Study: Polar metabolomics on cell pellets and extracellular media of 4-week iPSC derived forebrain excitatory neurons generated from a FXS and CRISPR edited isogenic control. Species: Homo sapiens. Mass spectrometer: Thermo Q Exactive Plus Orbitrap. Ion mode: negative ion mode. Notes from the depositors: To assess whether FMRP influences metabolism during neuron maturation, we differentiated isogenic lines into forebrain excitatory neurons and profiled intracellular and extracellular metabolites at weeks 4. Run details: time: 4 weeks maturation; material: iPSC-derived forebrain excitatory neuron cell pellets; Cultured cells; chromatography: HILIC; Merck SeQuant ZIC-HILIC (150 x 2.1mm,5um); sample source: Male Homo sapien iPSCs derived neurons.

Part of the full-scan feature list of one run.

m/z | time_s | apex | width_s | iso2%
277.145 | 117 | 1.8e6 | 10 | -
106.040 | 118 | 4.0e7 | 9 | -
283.265 | 118 | 2.6e7 | 11 | 2
165.040 | 118 | 6.4e6 | 18 | -
134.035 | 118 | 4.3e6 | 141 | -
136.051 | 118 | 3.2e6 | 65 | -
159.067 | 118 | 3.0e6 | 141 | -
186.078 | 118 | 2.7e6 | 141 | -
124.051 | 118 | 2.7e6 | 141 | -
147.067 | 118 | 2.6e6 | 141 | -
82.040 | 118 | 2.4e6 | 142 | -
313.079 | 118 | 2.1e6 | 17 | -
198.078 | 118 | 1.8e6 | 141 | -
91.021 | 118 | 1.5e6 | 18 | -
111.019 | 118 | 1.1e6 | 141 | -
210.078 | 118 | 1.1e6 | 122 | -
214.073 | 118 | 9.9e5 | 100 | -
164.046 | 118 | 9.4e5 | 141 | -
135.030 | 118 | 9.2e5 | 139 | -
108.038 | 118 | 8.8e5 | 141 | -
174.078 | 118 | 8.3e5 | 141 | -
149.009 | 118 | 8.2e5 | 17 | -
255.233 | 118 | 2.6e7 | 11 | 1
223.028 | 118 | 2.8e6 | 17 | -
239.060 | 119 | 4.6e6 | 17 | 11
227.202 | 121 | 1.1e6 | 13 | -
236.096 | 121 | 9.3e5 | 9 | -
293.176 | 122 | 2.6e6 | 10 | 2
818.558 | 122 | 8.4e5 | 18 | -
374.245 | 122 | 3.9e6 | 10 | 3
199.170 | 124 | 2.5e6 | 10 | -
820.573 | 124 | 1.4e6 | 26 | 15
792.541 | 124 | 1.4e6 | 21 | -
249.150 | 124 | 1.3e6 | 10 | -
269.140 | 124 | 1.1e6 | 9 | -
205.159 | 124 | 8.5e5 | 16 | -
211.134 | 125 | 1.1e6 | 13 | -
468.130 | 127 | 1.9e7 | 9 | 3
136.051 | 128 | 2.7e6 | 6 | -
171.138 | 128 | 1.7e6 | 11 | -
253.145 | 128 | 1.5e6 | 9 | -
209.154 | 128 | 9.6e5 | 10 | -
157.123 | 132 | 4.2e6 | 14 | -
136.051 | 134 | 2.5e6 | 6 | -
177.091 | 134 | 8.7e5 | 18 | -
106.040 | 135 | 3.5e7 | 9 | -
143.107 | 135 | 2.0e6 | 13 | -
199.115 | 139 | 1.7e6 | 17 | -
242.176 | 139 | 1.4e6 | 6 | -
107.035 | 141 | 2.1e7 | 99 | -
132.056 | 141 | 1.1e7 | 141 | -
120.056 | 141 | 5.1e6 | 141 | -
105.045 | 141 | 4.8e6 | 118 | -
171.067 | 141 | 4.3e6 | 141 | -
162.066 | 141 | 2.2e6 | 141 | -
187.062 | 141 | 1.8e6 | 115 | -
173.082 | 141 | 1.6e6 | 141 | -
213.089 | 141 | 1.6e6 | 122 | -
108.055 | 141 | 1.5e6 | 141 | -
96.055 | 141 | 1.4e6 | 141 | -
137.035 | 141 | 1.3e6 | 141 | -
190.073 | 141 | 1.1e6 | 141 | -
225.089 | 141 | 1.1e6 | 53 | -
200.094 | 141 | 9.6e5 | 141 | -
165.077 | 141 | 9.2e5 | 141 | -
228.089 | 141 | 8.1e5 | 47 | -
129.091 | 144 | 2.0e6 | 10 | -
237.124 | 144 | 1.2e6 | 7 | -
556.234 | 144 | 9.4e5 | 4 | -
129.055 | 145 | 2.9e6 | 13 | -
135.044 | 146 | 1.5e7 | 21 | -
398.087 | 146 | 6.6e6 | 10 | 3
115.075 | 146 | 2.7e6 | 20 | -
283.119 | 147 | 9.6e5 | 13 | -
106.040 | 148 | 3.2e7 | 7 | -
93.008 | 148 | 1.8e6 | 139 | -
89.013 | 148 | 9.0e5 | 107 | -
213.963 | 148 | 8.0e5 | 16 | -
91.029 | 151 | 7.9e6 | 96 | -
92.024 | 151 | 4.1e6 | 90 | -
148.051 | 151 | 4.0e6 | 141 | -
121.051 | 151 | 3.9e6 | 118 | -
136.051 | 151 | 3.6e6 | 56 | -
122.035 | 151 | 3.5e6 | 139 | -
81.044 | 151 | 3.0e6 | 141 | -
163.062 | 151 | 2.9e6 | 141 | -
121.040 | 151 | 1.8e6 | 141 | -
95.024 | 151 | 1.7e6 | 141 | -
108.019 | 151 | 1.5e6 | 141 | -
97.039 | 151 | 1.1e6 | 141 | -
150.030 | 151 | 8.5e5 | 141 | -
123.019 | 151 | 8.2e5 | 141 | -
131.035 | 152 | 5.4e6 | 131 | -
175.062 | 152 | 2.4e6 | 139 | -
90.008 | 152 | 2.2e6 | 60 | -
189.078 | 152 | 1.9e6 | 139 | -
144.056 | 152 | 1.8e6 | 141 | 40
133.040 | 152 | 1.2e6 | 115 | -
135.055 | 152 | 1.1e6 | 141 | -
216.089 | 152 | 1.0e6 | 109 | -
201.078 | 152 | 9.3e5 | 106 | -
156.056 | 152 | 8.2e5 | 100 | -
145.051 | 154 | 9.0e6 | 141 | -
118.040 | 154 | 4.5e6 | 141 | -
130.040 | 154 | 4.4e6 | 141 | -
157.051 | 154 | 4.3e6 | 139 | -
133.051 | 154 | 3.7e6 | 141 | -
172.062 | 154 | 1.9e6 | 139 | -
177.077 | 154 | 1.7e6 | 141 | -
202.073 | 154 | 1.5e6 | 105 | -
149.046 | 154 | 1.5e6 | 141 | -
146.035 | 154 | 1.5e6 | 141 | -
160.051 | 154 | 1.3e6 | 126 | -
116.024 | 154 | 1.3e6 | 70 | -
119.024 | 154 | 1.2e6 | 113 | -
184.062 | 154 | 1.1e6 | 123 | -
158.046 | 154 | 1.0e6 | 105 | -
117.020 | 154 | 9.2e5 | 46 | -
120.019 | 154 | 8.6e5 | 113 | -
174.067 | 154 | 8.5e5 | 54 | -
204.089 | 155 | 9.0e5 | 44 | -
98.023 | 161 | 1.6e6 | 155 | -
106.040 | 162 | 3.6e7 | 10 | -
146.071 | 166 | 1.6e6 | 141 | -
173.046 | 166 | 1.4e6 | 141 | -
185.083 | 166 | 1.0e6 | 141 | -
161.082 | 166 | 9.7e5 | 141 | -
101.060 | 178 | 4.6e6 | 42 | -
106.040 | 179 | 3.3e7 | 7 | -
83.024 | 181 | 1.1e7 | 69 | -
74.023 | 184 | 9.5e5 | 145 | -
121.028 | 185 | 5.3e6 | 30 | -
106.040 | 189 | 3.4e7 | 12 | -
83.024 | 189 | 9.1e6 | 10 | -
109.040 | 198 | 1.1e7 | 141 | -
82.029 | 198 | 3.6e6 | 141 | -
105.045 | 198 | 3.5e6 | 23 | -
123.055 | 198 | 3.2e6 | 90 | -
150.066 | 198 | 2.9e6 | 141 | -
121.051 | 198 | 2.8e6 | 23 | -
136.051 | 198 | 2.7e6 | 7 | -
107.024 | 198 | 2.6e6 | 141 | -
99.019 | 198 | 2.0e6 | 142 | -
107.043 | 198 | 2.0e6 | 13 | -
86.023 | 198 | 1.6e6 | 145 | -
138.066 | 198 | 1.5e6 | 141 | -
111.055 | 198 | 1.4e6 | 142 | -
125.035 | 198 | 1.1e6 | 141 | -
114.019 | 198 | 1.1e6 | 142 | -
152.046 | 198 | 8.3e5 | 141 | -
183.066 | 202 | 2.4e6 | 19 | -
166.053 | 202 | 1.1e6 | 131 | -
106.040 | 205 | 9.3e6 | 6 | -
87.044 | 213 | 1.4e6 | 39 | -
106.040 | 227 | 2.9e7 | 6 | -
136.051 | 227 | 1.9e6 | 4 | -
187.062 | 227 | 1.1e6 | 6 | -
160.051 | 227 | 1.0e6 | 6 | -
94.979 | 231 | 2.6e6 | 111 | -
107.035 | 234 | 1.4e7 | 11 | -
132.056 | 234 | 6.8e6 | 11 | 2
145.051 | 234 | 6.7e6 | 11 | 4
91.029 | 234 | 4.7e6 | 6 | -
131.035 | 234 | 4.4e6 | 11 | 19
118.040 | 234 | 3.4e6 | 11 | -
120.056 | 234 | 3.2e6 | 11 | 5
130.040 | 234 | 3.2e6 | 11 | 9
157.051 | 234 | 3.1e6 | 11 | -
134.035 | 234 | 3.1e6 | 11 | -
148.051 | 234 | 3.1e6 | 11 | -
171.067 | 234 | 3.0e6 | 11 | -
105.045 | 234 | 2.8e6 | 9 | 67
121.051 | 234 | 2.6e6 | 7 | -
133.051 | 234 | 2.5e6 | 11 | 26
159.067 | 234 | 2.2e6 | 11 | -
163.062 | 234 | 2.0e6 | 11 | -
186.078 | 234 | 2.0e6 | 11 | 8
90.008 | 234 | 1.9e6 | 11 | -
147.067 | 234 | 1.8e6 | 11 | 10
82.040 | 234 | 1.5e6 | 11 | -
93.008 | 234 | 1.4e6 | 7 | -
144.056 | 234 | 1.4e6 | 11 | 31
146.071 | 234 | 1.3e6 | 11 | -
198.078 | 234 | 1.3e6 | 11 | -
189.078 | 234 | 1.3e6 | 11 | -
172.062 | 234 | 1.2e6 | 11 | -
121.040 | 234 | 1.2e6 | 11 | -
146.035 | 234 | 1.1e6 | 11 | -
173.082 | 234 | 1.1e6 | 7 | -
187.062 | 234 | 1.1e6 | 7 | -
149.046 | 234 | 1.1e6 | 11 | -
108.055 | 234 | 1.0e6 | 11 | -
202.073 | 234 | 9.9e5 | 7 | -
160.051 | 234 | 9.8e5 | 11 | -
116.024 | 234 | 9.7e5 | 11 | -
161.046 | 234 | 9.5e5 | 7 | -
138.066 | 234 | 9.3e5 | 11 | -
213.089 | 234 | 9.3e5 | 11 | -
119.024 | 234 | 9.0e5 | 10 | -
210.078 | 234 | 8.2e5 | 11 | -
109.040 | 236 | 7.0e6 | 11 | -
83.024 | 236 | 6.4e6 | 11 | -
122.035 | 236 | 2.5e6 | 11 | -
92.024 | 236 | 2.4e6 | 11 | -
82.028 | 236 | 2.3e6 | 11 | 10
123.055 | 236 | 2.1e6 | 11 | -
150.066 | 236 | 2.0e6 | 11 | -
124.051 | 236 | 1.7e6 | 11 | -
175.062 | 236 | 1.6e6 | 11 | -
162.066 | 236 | 1.4e6 | 11 | -
99.019 | 236 | 1.3e6 | 7 | -
110.035 | 236 | 1.2e6 | 11 | -
95.024 | 236 | 1.1e6 | 11 | -
177.077 | 236 | 1.1e6 | 11 | -
173.046 | 236 | 1.0e6 | 11 | -
108.019 | 236 | 9.5e5 | 11 | -
111.055 | 236 | 8.8e5 | 11 | -
137.035 | 236 | 8.7e5 | 11 | -
125.035 | 236 | 8.2e5 | 11 | -
91.029 | 240 | 3.6e6 | 7 | -
136.051 | 262 | 1.2e6 | 7 | -
73.028 | 263 | 9.5e5 | 32 | -
218.103 | 264 | 1.1e7 | 45 | -
106.040 | 272 | 3.1e7 | 4 | 2
107.035 | 272 | 1.3e7 | 6 | -
109.040 | 272 | 7.0e6 | 7 | -
145.051 | 272 | 6.6e6 | 6 | 4
132.056 | 272 | 6.4e6 | 6 | -
83.024 | 272 | 6.1e6 | 7 | -
91.029 | 272 | 4.7e6 | 7 | -
131.035 | 272 | 4.2e6 | 6 | -
118.040 | 272 | 3.1e6 | 6 | -
120.056 | 272 | 3.1e6 | 7 | 3
134.035 | 272 | 3.0e6 | 6 | -
130.040 | 272 | 3.0e6 | 7 | -
157.051 | 272 | 2.8e6 | 6 | -
148.051 | 272 | 2.8e6 | 7 | -
171.067 | 272 | 2.8e6 | 6 | -
105.045 | 272 | 2.7e6 | 7 | -
92.024 | 272 | 2.4e6 | 7 | -
133.051 | 272 | 2.3e6 | 6 | -
122.035 | 272 | 2.3e6 | 7 | -
121.051 | 272 | 2.2e6 | 7 | -
82.029 | 272 | 2.2e6 | 7 | -
136.051 | 272 | 2.2e6 | 6 | -
123.055 | 272 | 2.0e6 | 7 | -
159.067 | 272 | 2.0e6 | 6 | -
163.062 | 272 | 1.9e6 | 7 | -
90.008 | 272 | 1.8e6 | 7 | -
186.078 | 272 | 1.8e6 | 6 | -
150.066 | 272 | 1.8e6 | 7 | -
124.051 | 272 | 1.7e6 | 7 | -
147.067 | 272 | 1.6e6 | 7 | -
175.062 | 272 | 1.5e6 | 7 | -
110.035 | 272 | 1.3e6 | 7 | -
144.056 | 272 | 1.3e6 | 7 | -
162.066 | 272 | 1.2e6 | 7 | -
198.078 | 272 | 1.2e6 | 6 | -
93.008 | 272 | 1.2e6 | 6 | -
189.078 | 272 | 1.2e6 | 7 | -
172.062 | 272 | 1.2e6 | 6 | -
146.071 | 272 | 1.1e6 | 6 | -
95.024 | 272 | 1.1e6 | 7 | -
149.046 | 272 | 1.1e6 | 6 | -
187.062 | 272 | 1.1e6 | 6 | -
108.019 | 272 | 1.0e6 | 7 | -
173.046 | 272 | 1.0e6 | 6 | -
177.077 | 272 | 9.9e5 | 7 | -
173.082 | 272 | 9.9e5 | 6 | -
146.035 | 272 | 9.7e5 | 6 | -
116.024 | 272 | 9.5e5 | 6 | -
213.089 | 272 | 9.4e5 | 6 | -
138.066 | 272 | 9.3e5 | 7 | -
160.051 | 272 | 9.0e5 | 6 | -
202.073 | 272 | 8.9e5 | 7 | -
161.046 | 272 | 8.8e5 | 6 | -
133.040 | 272 | 8.3e5 | 6 | -
119.024 | 272 | 8.2e5 | 6 | -
147.044 | 279 | 9.2e5 | 7 | -
351.133 | 283 | 8.2e5 | 17 | -
106.040 | 285 | 2.1e7 | 6 | -
94.989 | 286 | 1.6e6 | 24 | -
216.088 | 286 | 8.5e5 | 40 | -
237.124 | 286 | 8.4e5 | 30 | -
220.101 | 286 | 8.1e5 | 47 | -
164.071 | 287 | 4.8e7 | 16 | -
147.044 | 289 | 1.7e6 | 13 | -
170.091 | 289 | 8.7e5 | 16 | -
338.037 | 289 | 9.2e5 | 19 | -
107.035 | 293 | 1.2e7 | 24 | -
109.040 | 293 | 6.2e6 | 26 | -
83.024 | 293 | 6.0e6 | 17 | -
132.056 | 293 | 5.9e6 | 24 | -
145.051 | 293 | 5.8e6 | 24 | -
131.035 | 293 | 4.7e6 | 24 | -
91.029 | 293 | 4.3e6 | 14 | -
120.056 | 293 | 3.2e6 | 24 | -
157.051 | 293 | 3.1e6 | 24 | -
134.035 | 293 | 2.8e6 | 24 | 3
105.045 | 293 | 2.6e6 | 26 | -
148.051 | 293 | 2.6e6 | 24 | -
121.051 | 293 | 2.3e6 | 24 | -
92.024 | 293 | 2.3e6 | 26 | -
133.051 | 293 | 2.2e6 | 24 | -
122.035 | 293 | 2.1e6 | 24 | -
136.051 | 293 | 2.1e6 | 23 | -
82.028 | 293 | 2.1e6 | 26 | -
159.067 | 293 | 2.0e6 | 24 | -
123.055 | 293 | 1.7e6 | 30 | -
186.078 | 293 | 1.7e6 | 24 | 12
150.066 | 293 | 1.6e6 | 26 | -
175.062 | 293 | 1.6e6 | 24 | -
107.043 | 293 | 1.6e6 | 24 | -
147.067 | 293 | 1.6e6 | 24 | -
82.040 | 293 | 1.5e6 | 24 | -
124.051 | 293 | 1.4e6 | 26 | -
162.066 | 293 | 1.4e6 | 24 | -
172.062 | 293 | 1.4e6 | 24 | -
110.035 | 293 | 1.2e6 | 26 | -
187.062 | 293 | 1.1e6 | 24 | -
146.035 | 293 | 1.1e6 | 24 | -
93.008 | 293 | 1.1e6 | 24 | -
146.071 | 293 | 1.0e6 | 24 | -
173.046 | 293 | 1.0e6 | 24 | -
121.040 | 293 | 1.0e6 | 26 | -
202.073 | 293 | 1.0e6 | 24 | -
149.046 | 293 | 9.9e5 | 24 | -
213.089 | 293 | 9.6e5 | 24 | -
108.019 | 293 | 9.6e5 | 24 | -
111.055 | 293 | 9.1e5 | 50 | -
116.024 | 293 | 9.0e5 | 24 | -
173.082 | 293 | 9.0e5 | 24 | -
135.030 | 293 | 8.9e5 | 21 | -
161.046 | 293 | 8.7e5 | 24 | -
138.066 | 293 | 8.7e5 | 24 | -
210.078 | 293 | 8.3e5 | 24 | -
160.061 | 296 | 9.2e5 | 26 | -
118.040 | 297 | 3.6e6 | 24 | -
130.040 | 297 | 3.4e6 | 24 | 10
90.008 | 297 | 2.0e6 | 24 | -
144.056 | 297 | 1.5e6 | 24 | -
160.051 | 297 | 1.1e6 | 24 | -
119.024 | 297 | 9.7e5 | 24 | -
158.046 | 297 | 9.4e5 | 24 | -
133.040 | 297 | 9.2e5 | 24 | -
183.067 | 297 | 8.7e5 | 24 | -
185.083 | 297 | 8.2e5 | 24 | -
89.023 | 299 | 3.3e6 | 26 | -
91.029 | 303 | 3.8e6 | 9 | 3
198.078 | 303 | 1.4e6 | 24 | -
189.078 | 303 | 1.3e6 | 24 | -
177.077 | 303 | 9.9e5 | 24 | -
91.029 | 309 | 2.4e6 | 4 | -
132.056 | 315 | 4.7e6 | 10 | -
91.029 | 315 | 3.5e6 | 6 | -
128.034 | 316 | 2.3e6 | 10 | -
196.072 | 317 | 2.4e7 | 33 | -
106.040 | 320 | 2.9e7 | 11 | -
83.024 | 320 | 8.3e6 | 17 | -
109.040 | 320 | 7.2e6 | 23 | -
92.024 | 320 | 3.1e6 | 16 | -
122.035 | 320 | 2.9e6 | 18 | -
136.051 | 320 | 2.5e6 | 13 | -
81.044 | 320 | 1.9e6 | 54 | -
82.040 | 320 | 1.8e6 | 20 | -
99.019 | 320 | 1.7e6 | 23 | -
110.035 | 320 | 1.7e6 | 13 | -
95.024 | 320 | 1.5e6 | 17 | -
93.008 | 320 | 1.4e6 | 17 | -
108.019 | 320 | 1.3e6 | 17 | -
98.023 | 320 | 1.1e6 | 21 | -
111.019 | 320 | 9.7e5 | 23 | -
76.003 | 320 | 8.4e5 | 9 | -
117.020 | 320 | 8.0e5 | 4 | -
132.056 | 323 | 4.8e6 | 11 | -
134.035 | 323 | 2.7e6 | 24 | -
120.056 | 323 | 2.5e6 | 18 | -
130.040 | 323 | 2.4e6 | 17 | -
171.067 | 323 | 2.3e6 | 18 | -
91.029 | 324 | 4.5e6 | 18 | -
163.062 | 324 | 2.0e6 | 18 | -
123.055 | 324 | 1.7e6 | 20 | -
94.979 | 326 | 4.6e6 | 92 | -
131.090 | 326 | 2.8e6 | 10 | -
128.034 | 327 | 4.3e6 | 13 | -
434.172 | 329 | 9.1e6 | 17 | 2
237.091 | 332 | 1.1e8 | 24 | 5
106.040 | 332 | 1.7e7 | 4 | -
128.034 | 332 | 4.1e6 | 6 | -
132.056 | 332 | 4.0e6 | 6 | -
131.035 | 332 | 2.7e6 | 10 | -
122.975 | 332 | 8.8e5 | 23 | -
475.191 | 332 | 4.3e6 | 24 | 8
130.086 | 333 | 5.7e7 | 21 | -
136.051 | 333 | 1.2e6 | 7 | -
497.173 | 337 | 1.9e6 | 38 | 9
106.040 | 340 | 2.3e7 | 7 | -
83.024 | 340 | 6.4e6 | 9 | -
92.024 | 340 | 2.2e6 | 4 | -
136.051 | 340 | 2.1e6 | 14 | -
